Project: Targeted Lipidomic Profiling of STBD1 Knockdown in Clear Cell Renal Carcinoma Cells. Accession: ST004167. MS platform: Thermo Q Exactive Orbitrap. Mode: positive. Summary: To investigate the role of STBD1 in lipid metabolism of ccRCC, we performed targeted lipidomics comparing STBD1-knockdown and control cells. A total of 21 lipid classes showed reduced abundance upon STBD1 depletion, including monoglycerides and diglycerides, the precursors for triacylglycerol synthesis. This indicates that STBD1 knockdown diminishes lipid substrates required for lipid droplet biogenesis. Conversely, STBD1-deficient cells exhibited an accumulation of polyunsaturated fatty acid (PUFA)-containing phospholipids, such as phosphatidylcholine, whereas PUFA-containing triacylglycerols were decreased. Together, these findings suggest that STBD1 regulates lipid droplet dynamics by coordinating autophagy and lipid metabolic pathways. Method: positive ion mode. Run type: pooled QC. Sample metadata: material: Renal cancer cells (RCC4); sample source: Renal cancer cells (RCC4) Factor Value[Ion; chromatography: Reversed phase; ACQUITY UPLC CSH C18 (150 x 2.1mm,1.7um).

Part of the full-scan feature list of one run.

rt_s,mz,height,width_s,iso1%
435,798.565,4.8e4,13,-
435,523.472,4.3e4,11,-
435,363.289,4.1e4,13,-
435,269.247,4.0e4,26,-
435,325.273,3.9e4,21,-
435,773.533,3.8e4,22,-
435,440.217,3.8e4,53,-
435,760.546,3.6e4,8,-
436,694.523,8.2e5,8,49
436,698.499,6.8e5,6,37
436,681.472,3.2e5,6,53
436,768.578,2.7e5,5,-
436,528.498,2.5e5,8,33
436,651.535,2.3e5,10,49
436,782.593,2.3e5,10,-
436,703.454,2.1e5,6,54
436,547.399,1.8e5,5,-
436,726.531,1.5e5,5,-
436,739.525,1.5e5,8,-
436,928.592,8.9e4,6,-
436,794.492,8.7e4,16,-
436,740.549,8.5e4,10,-
436,933.546,7.9e4,8,-
436,911.564,7.9e4,6,86
436,955.527,5.9e4,6,-
436,454.232,5.0e4,60,-
436,742.538,4.8e4,28,69
436,424.363,4.7e4,29,-
436,311.221,4.7e4,89,-
436,293.211,4.6e4,19,-
436,540.447,4.5e4,64,-
436,362.926,4.2e4,50,-
436,283.263,4.0e4,11,-
436,341.232,3.8e4,104,-
436,252.232,3.8e4,11,-
438,686.182,2.9e5,10,66
438,672.541,2.6e5,6,42
438,654.530,1.6e5,6,54
438,719.429,9.5e4,6,-
438,413.326,5.6e4,6,-
